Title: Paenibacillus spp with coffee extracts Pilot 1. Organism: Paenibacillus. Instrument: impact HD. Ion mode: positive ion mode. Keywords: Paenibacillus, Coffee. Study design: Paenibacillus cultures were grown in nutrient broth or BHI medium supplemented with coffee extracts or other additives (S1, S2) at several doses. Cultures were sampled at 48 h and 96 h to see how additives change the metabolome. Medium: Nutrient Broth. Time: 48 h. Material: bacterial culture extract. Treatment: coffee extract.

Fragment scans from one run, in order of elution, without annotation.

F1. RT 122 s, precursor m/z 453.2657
70.032 3
86.029 5
86.065 8
120.054 3
127.061 2
129.076 3
153.116 11
155.059 3
181.113 22
182.117 4
199.126 4
209.110 6
227.123 100
228.126 17

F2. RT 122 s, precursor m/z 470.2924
70.031 20
86.065 22
110.043 10
120.054 6
127.061 10
129.077 12
130.025 17
141.078 5
147.053 50
147.089 7
155.059 11
158.070 6
159.069 5
171.056 5
175.098 8
183.129 100
184.132 15
197.110 8
211.126 58
212.129 9
227.122 16
244.150 11
249.106 6
260.146 25
270.110 10
357.204 37
358.208 9
470.292 15

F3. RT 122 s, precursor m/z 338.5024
70.032 7
84.049 8
86.066 17
103.026 4
110.043 30
120.054 100
121.057 8
129.076 13
130.061 6
139.099 2
147.089 10
155.068 3
156.054 2
189.103 6
217.115 5
226.139 4
233.149 12
240.114 2
244.150 16
248.135 2
266.147 4
313.175 2

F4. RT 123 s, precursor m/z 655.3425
70.032 25
86.065 20
127.061 38
129.077 35
155.059 73
157.074 16
169.076 25
171.055 16
189.068 17
215.122 33
224.087 19
226.102 43
227.122 85
228.121 15
242.098 32
244.114 89
245.116 15
300.180 17
301.139 53
384.217 21
412.212 20
428.242 19
430.187 18
485.232 71
486.234 22
542.255 38
543.259 15
655.342 100

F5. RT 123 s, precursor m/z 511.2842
70.032 13
86.065 6
127.061 70
128.064 6
129.077 4
136.051 3
155.059 100
156.061 10
169.076 2
183.129 11
187.088 48
188.091 6
212.085 5
222.143 3
226.102 4
227.087 3
227.122 3
230.097 4
240.155 7
244.114 33
245.117 5
250.141 13
251.143 3
268.152 7
297.180 4
325.176 11
326.179 3
511.284 9

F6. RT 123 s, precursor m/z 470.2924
70.032 18
86.065 19
110.044 6
120.055 4
127.061 7
129.076 10
130.025 19
147.053 53
147.090 7
148.056 4
155.059 8
158.070 4
171.055 4
175.098 6
183.129 100
184.132 14
197.109 6
211.126 56
212.129 11
227.122 10
244.150 10
260.146 27
261.149 5
270.110 7
324.217 5
357.204 37
358.207 9
470.292 14

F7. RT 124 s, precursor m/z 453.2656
70.032 4
86.029 5
86.065 11
110.043 4
120.054 6
127.061 4
129.077 4
136.051 3
153.116 13
155.059 5
181.113 24
182.116 3
187.088 3
199.125 4
207.094 3
209.111 6
227.123 100
228.126 16

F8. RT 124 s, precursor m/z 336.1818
70.032 7
84.049 7
86.065 15
103.026 6
110.043 29
120.054 100
121.057 9
129.077 8
130.061 4
147.089 5
155.068 2
189.104 3
217.116 2
233.149 5
244.150 7
266.147 2

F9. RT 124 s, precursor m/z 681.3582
70.031 10
86.065 6
127.061 12
129.077 13
155.059 23
169.077 6
171.055 8
189.068 11
215.121 9
226.102 8
227.123 60
228.124 10
244.114 24
268.115 13
268.152 7
286.127 18
301.140 8
339.157 6
414.192 32
415.194 7
438.228 7
458.254 7
511.248 100
512.251 31
568.271 17
678.355 12
679.358 6
681.358 33

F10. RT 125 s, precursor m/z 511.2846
70.032 15
86.065 7
127.061 72
128.064 6
129.077 5
136.051 4
141.078 3
155.059 100
156.062 11
157.112 4
183.129 11
187.088 50
188.091 6
212.086 6
222.144 3
226.102 4
227.087 3
227.121 4
230.097 8
240.155 8
244.114 34
245.117 5
250.140 13
268.152 8
297.180 4
325.177 11
326.178 3
511.284 9

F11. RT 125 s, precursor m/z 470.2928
70.032 17
86.066 18
110.043 5
120.054 4
127.061 5
129.077 10
130.025 19
130.061 4
147.053 55
147.089 7
148.056 4
155.059 6
171.055 4
175.098 4
183.129 100
184.132 16
197.110 6
211.126 59
212.130 10
227.122 8
244.150 8
260.146 25
261.149 5
270.111 4
324.218 4
357.204 36
358.208 9
470.293 15

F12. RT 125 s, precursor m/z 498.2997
70.031 6
72.048 7
86.066 13
110.043 5
112.059 4
115.059 5
116.044 7
120.054 4
127.061 5
129.040 3
129.077 8
136.051 5
142.074 8
155.059 7
156.055 4
156.090 3
158.070 17
169.112 3
175.098 40
176.100 4
183.093 5
183.129 3
197.109 17
227.122 5
257.146 17
258.148 3
271.163 6
498.300 100

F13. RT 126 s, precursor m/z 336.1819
70.032 9
84.049 10
86.065 15
103.026 6
110.043 36
111.045 2
120.054 100
121.058 10
127.061 2
129.077 12
130.061 5
136.051 2
147.090 6
155.067 2
175.097 2
189.103 4
217.115 3
226.138 2
233.148 5
244.150 7
248.135 2
266.146 2

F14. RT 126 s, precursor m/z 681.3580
70.031 8
127.061 11
129.077 9
155.059 18
169.076 5
171.056 7
189.068 7
215.122 8
226.102 7
227.122 36
228.124 6
244.114 22
268.115 14
268.152 5
286.128 11
301.139 7
339.156 6
414.192 31
415.195 7
438.229 7
458.255 6
511.248 100
512.251 28
553.295 7
568.271 15
569.273 6
678.358 7
681.358 33

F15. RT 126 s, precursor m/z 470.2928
70.032 18
84.050 4
86.065 20
98.031 3
110.044 5
120.054 5
126.029 3
127.061 5
129.077 12
130.024 19
130.061 6
147.053 53
147.089 7
148.056 4
155.059 6
183.129 100
184.133 15
197.109 6
211.126 56
212.129 9
227.122 7
244.150 7
260.146 24
261.150 4
324.217 4
357.204 34
358.206 8
470.293 16

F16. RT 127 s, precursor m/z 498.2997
70.032 6
72.048 8
84.050 3
86.065 12
110.043 4
112.060 4
115.059 5
116.044 7
120.054 4
127.061 5
129.040 4
129.077 8
130.072 3
136.051 4
142.073 9
155.059 6
156.055 3
158.070 18
175.098 42
176.100 4
183.093 4
197.110 20
198.111 3
215.122 3
227.122 4
257.147 19
271.162 4
498.299 100

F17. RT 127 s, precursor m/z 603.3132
70.032 5
129.077 3
130.025 3
136.051 11
147.053 18
155.059 2
169.112 14
197.110 20
198.112 3
227.087 6
227.122 3
233.113 7
244.114 100
245.117 16
261.109 6
342.172 2
360.183 4
407.186 9
408.188 3
457.240 2
504.242 5
603.313 17

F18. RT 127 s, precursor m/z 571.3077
70.032 14
86.065 6
120.054 4
127.061 12
129.077 10
133.036 6
155.059 19
169.076 4
169.112 4
183.129 13
187.088 9
197.110 9
212.086 9
213.070 14
215.122 49
216.125 7
225.107 4
226.102 8
227.122 8
230.097 100
231.100 14
243.119 20
244.116 13
247.097 4
297.180 5
325.177 4
329.172 6
354.204 4

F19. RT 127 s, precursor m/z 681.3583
70.032 8
86.065 4
127.061 10
129.077 7
155.059 17
171.056 6
189.067 6
215.121 7
226.102 6
227.123 18
244.114 22
268.115 14
268.151 5
286.128 10
301.139 7
325.141 5
339.157 7
414.192 32
415.196 7
438.230 7
511.248 100
512.251 30
513.253 5
553.297 9
568.271 17
569.276 6
678.357 4
681.357 32

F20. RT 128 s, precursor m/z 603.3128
70.032 6
130.025 3
136.051 11
147.053 19
169.112 15
197.110 19
198.112 3
227.086 6
233.113 8
244.114 100
245.117 15
261.109 6
342.172 2
360.183 4
407.186 9
408.189 3
504.242 5
603.313 17

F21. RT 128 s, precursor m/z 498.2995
70.032 6
72.048 9
84.049 3
86.065 12
110.043 4
112.060 4
115.059 5
116.044 8
120.054 4
127.061 7
129.040 4
129.077 11
136.051 5
142.073 9
155.059 9
156.055 3
158.070 17
169.113 3
175.098 39
176.101 4
183.093 4
197.110 19
198.111 3
227.123 4
257.146 20
258.148 3
271.163 4
498.300 100

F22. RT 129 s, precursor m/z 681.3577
70.032 8
127.061 11
129.077 5
155.059 15
171.055 6
189.067 5
215.121 6
226.102 6
227.122 8
244.114 21
268.116 14
286.128 8
301.139 6
325.141 5
339.157 6
381.205 5
414.192 32
415.194 7
438.228 7
456.239 4
511.248 100
512.251 29
513.253 5
553.296 13
554.298 5
568.271 16
569.274 5
681.358 32

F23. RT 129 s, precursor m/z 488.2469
70.032 32
84.049 9
86.066 17
110.043 13
116.043 13
120.054 66
127.061 35
129.077 35
130.024 10
147.053 31
155.059 56
156.059 8
157.074 8
169.112 20
171.055 9
183.129 8
197.109 10
217.116 42
226.139 11
227.086 8
244.114 100
245.114 33
254.135 14
263.125 14
272.147 16
329.172 9
341.172 61
342.175 14

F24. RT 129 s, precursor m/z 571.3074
70.032 14
86.065 9
110.043 5
120.055 5
127.061 11
129.077 11
133.036 6
155.059 17
169.112 4
171.055 6
183.129 12
187.088 8
189.067 4
197.109 10
212.085 8
213.070 14
215.122 49
216.124 7
226.102 8
227.121 5
230.097 100
231.100 13
243.118 22
244.115 12
247.096 7
297.179 5
329.173 5
354.203 4

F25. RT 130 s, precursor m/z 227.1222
68.016 3
70.031 6
84.013 3
86.029 3
86.065 4
98.030 2
114.028 2
124.086 2
125.045 57
126.048 2
153.079 12
153.116 4
181.077 100
182.080 7

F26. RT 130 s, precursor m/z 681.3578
70.031 7
127.061 9
129.077 4
155.059 15
171.055 6
226.102 6
244.114 21
268.116 16
268.152 4
286.127 6
286.163 4
301.139 6
325.140 5
339.157 7
381.206 5
414.192 33
415.195 7
438.229 6
456.240 7
511.248 100
512.251 29
513.253 5
553.297 23
554.300 7
568.271 16
569.275 5
606.323 5
681.358 35

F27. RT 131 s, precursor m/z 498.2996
70.032 13
72.048 9
84.049 6
86.065 16
110.044 9
112.059 5
115.059 8
116.044 9
120.054 7
127.061 14
129.040 5
129.077 17
136.051 9
142.073 10
155.059 17
156.056 5
158.070 20
169.112 9
171.056 5
175.098 42
189.067 5
197.110 24
215.122 4
244.113 5
255.130 5
257.146 20
496.283 6
498.300 100

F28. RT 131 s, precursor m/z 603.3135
70.032 6
130.025 3
136.051 10
147.053 19
169.112 15
197.110 19
198.112 3
227.086 6
233.113 8
244.114 100
245.117 14
261.109 6
342.172 2
360.183 4
407.186 9
408.189 2
504.242 5
603.313 16

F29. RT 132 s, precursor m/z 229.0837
70.032 5
84.013 3
125.045 50
126.047 3
153.080 12
181.077 100
182.080 6
183.072 15

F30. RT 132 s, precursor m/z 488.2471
70.032 30
84.050 9
86.065 17
110.044 13
120.054 59
126.029 7
127.061 20
129.076 33
130.024 12
136.051 8
143.094 8
147.053 31
155.059 30
156.056 7
169.112 10
171.055 10
183.129 11
197.109 6
217.116 46
218.119 9
226.102 7
227.087 9
244.114 100
245.114 35
246.117 6
272.146 11
341.172 61
342.175 16

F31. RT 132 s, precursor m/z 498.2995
70.032 24
72.048 11
84.049 11
86.065 23
110.043 16
112.059 8
115.059 10
116.044 10
120.054 13
127.061 30
129.041 7
129.077 28
136.051 13
142.073 12
147.053 12
155.059 34
156.056 11
158.070 25
169.112 15
171.055 10
175.098 51
189.068 8
197.110 36
244.114 20
255.131 20
257.146 23
496.284 26
498.299 100

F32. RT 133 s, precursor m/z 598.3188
70.032 8
127.061 10
129.077 4
130.025 3
136.051 11
147.053 19
155.059 17
169.112 16
183.129 9
197.110 19
211.126 4
227.087 7
233.112 8
238.103 4
240.155 3
244.114 100
256.114 3
261.109 6
268.152 4
286.163 12
313.139 3
343.187 5
360.183 4
407.186 9
495.288 3
504.241 5
523.285 3
598.319 11

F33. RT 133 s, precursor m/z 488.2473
70.032 32
84.049 10
86.065 21
110.044 13
120.054 63
126.029 8
127.061 16
129.077 36
130.024 11
136.051 8
143.094 8
147.053 37
155.059 22
156.056 7
171.055 8
181.077 8
183.129 11
201.105 10
217.116 43
218.120 9
226.102 8
227.087 9
244.114 100
245.114 36
246.117 6
272.147 7
341.172 66
342.175 18

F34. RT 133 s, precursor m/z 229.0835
70.031 5
84.013 3
125.045 51
126.048 2
153.079 11
181.077 100
182.080 6
183.072 22
184.075 2

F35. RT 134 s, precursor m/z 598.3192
70.032 14
86.065 5
127.061 19
129.077 8
136.051 12
147.053 21
155.059 32
169.112 17
175.099 5
183.129 15
197.110 20
211.127 7
227.086 7
233.112 8
238.103 7
240.155 5
244.114 100
256.115 6
261.109 7
268.152 7
286.164 19
343.188 9
360.183 4
407.186 8
495.288 4
504.242 5
523.283 5
598.320 18

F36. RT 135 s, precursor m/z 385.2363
70.032 20
72.047 2
84.049 5
86.065 14
110.044 9
112.059 3
116.043 4
120.054 7
127.061 100
128.064 6
129.077 11
136.051 5
143.095 2
155.059 91
156.061 9
175.097 3
183.129 10
185.145 5
211.127 3
240.155 5
268.151 2

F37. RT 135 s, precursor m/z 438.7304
70.032 36
84.049 64
86.065 24
110.043 28
120.054 70
127.061 24
129.077 93
130.061 17
136.051 39
143.094 11
147.090 34
155.059 28
156.055 11
169.112 13
171.055 11
175.097 12
181.077 11
183.130 13
217.116 24
226.138 27
233.080 10
240.119 16
241.103 15
244.150 100
245.113 14
245.154 16
261.076 13
389.177 13

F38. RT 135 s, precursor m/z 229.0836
70.032 5
84.013 3
125.045 52
126.048 3
153.079 12
181.077 100
182.080 7
183.072 20
184.075 2

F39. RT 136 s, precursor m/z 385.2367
70.032 22
72.047 2
84.050 5
86.065 12
110.043 8
116.043 4
120.054 6
127.061 100
128.064 7
129.077 9
136.051 4
143.094 2
155.059 86
156.060 8
175.098 2
183.129 11
185.144 3
211.127 3
240.155 5
268.152 3

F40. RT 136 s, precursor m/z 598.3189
70.032 34
86.065 30
110.044 19
120.054 14
127.061 65
129.077 52
136.051 22
147.053 15
155.059 100
156.058 17
169.076 14
169.112 18
171.055 24
171.091 14
175.098 21
183.129 42
187.088 14
197.110 19
211.127 21
215.121 16
226.102 20
238.103 16
244.114 70
268.152 18
286.163 46
313.139 13
343.187 22
598.321 51

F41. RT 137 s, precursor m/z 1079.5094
244.113 3
268.116 4
286.126 3
521.269 5
527.244 20
528.248 5
535.250 4
559.236 2
656.287 17
657.294 6
691.345 4
697.317 5
713.310 3
756.402 2
794.372 12
795.376 5
826.359 8
827.363 3
851.394 11
852.396 5
923.417 35
924.419 14
925.421 6
980.435 4
1061.500 3
1076.536 3
1077.543 4
1079.507 100

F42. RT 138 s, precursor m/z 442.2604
70.032 25
72.048 4
84.049 4
86.065 14
110.043 5
120.054 5
127.061 52
128.064 5
129.077 9
143.094 4
155.059 100
156.061 10
169.112 97
170.115 12
171.092 8
175.087 13
183.130 8
197.110 32
198.112 4
226.138 27
227.141 5
254.135 25
255.137 5
268.152 7
272.147 46
273.150 8
329.172 21
339.229 8

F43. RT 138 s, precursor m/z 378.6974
70.032 40
84.049 42
86.065 23
110.043 99
120.054 48
127.061 23
129.077 100
136.051 12
155.059 26
156.054 11
166.039 41
176.098 11
178.113 10
184.088 10
186.104 10
209.074 19
223.139 20
224.158 15
226.102 20
234.108 23
235.104 18
244.114 13
251.136 39
252.153 10
263.125 90
264.128 14
336.158 10
339.193 15

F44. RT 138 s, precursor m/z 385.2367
70.032 22
72.047 3
84.049 7
86.065 16
110.043 11
112.060 3
115.059 2
116.044 3
120.054 10
127.061 100
128.063 7
129.077 14
136.051 6
143.094 6
155.059 82
156.060 9
169.112 3
171.055 2
175.097 3
183.129 10
211.127 3
215.122 6
240.155 4
268.152 3

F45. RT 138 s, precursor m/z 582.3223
70.032 9
127.061 43
129.077 5
155.059 100
156.061 10
169.112 32
175.088 6
181.113 5
197.110 18
209.111 5
212.085 6
226.138 23
236.123 12
254.135 38
255.138 7
272.147 44
273.150 8
283.163 6
311.160 15
329.172 37
330.175 8
365.209 4
408.217 4
479.294 8
507.289 12
508.291 5
525.301 4
582.323 33

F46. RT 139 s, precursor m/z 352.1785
70.032 26
72.048 18
84.050 38
86.065 43
110.043 51
112.059 8
114.064 17
115.060 11
120.054 91
121.057 8
127.060 12
129.077 63
130.062 8
136.051 84
137.053 8
141.078 10
143.094 7
147.088 9
155.059 11
156.054 14
158.068 7
159.090 100
160.093 10
166.065 14
175.098 18
183.128 7
193.077 15
201.106 8

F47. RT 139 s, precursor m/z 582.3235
70.032 9
127.061 46
129.076 4
155.059 100
156.062 10
169.112 32
170.115 4
175.087 6
181.113 4
197.110 18
209.111 5
212.085 5
226.139 22
236.123 12
254.135 36
255.138 7
272.147 41
273.150 7
283.164 5
308.186 4
311.160 14
329.172 34
330.175 7
408.218 4
479.294 7
507.289 11
508.292 4
582.323 29

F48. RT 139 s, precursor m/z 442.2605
70.032 25
84.049 3
86.065 14
110.043 5
120.054 5
127.061 52
128.064 5
129.077 9
143.094 5
155.059 97
156.061 11
169.112 100
170.115 12
171.091 8
175.087 16
183.129 9
197.110 33
198.112 5
226.138 29
227.141 5
254.135 25
255.137 5
268.152 8
272.147 49
273.151 8
329.171 19
330.176 4
339.229 9

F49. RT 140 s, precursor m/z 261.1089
68.016 6
84.049 4
86.029 13
86.066 2
91.024 6
103.026 14
114.027 2
120.054 100
121.058 8
124.037 2
148.053 2
152.035 3
158.074 3
160.090 17
170.047 27
170.075 14
171.078 2
187.103 14
215.100 6
233.112 2
261.110 4

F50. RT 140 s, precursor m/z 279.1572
69.036 8
70.032 7
84.049 14
86.065 100
87.069 6
103.026 8
110.044 11
112.060 3
120.054 83
121.057 8
129.077 14
130.039 6
131.024 3
132.056 5
136.051 3
139.063 2
143.093 2
146.037 2
156.054 3
157.085 2
159.069 3
166.064 8
170.040 8
175.098 5

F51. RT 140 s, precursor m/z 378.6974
70.032 41
72.047 13
84.050 47
86.065 35
110.043 97
120.054 59
127.061 25
129.077 100
136.051 19
141.078 14
155.059 19
156.054 21
166.039 32
166.065 16
175.098 13
176.097 12
186.104 20
201.105 14
209.075 17
223.137 17
224.159 13
226.102 16
234.108 20
235.104 14
244.116 12
251.135 30
263.124 70
339.193 13
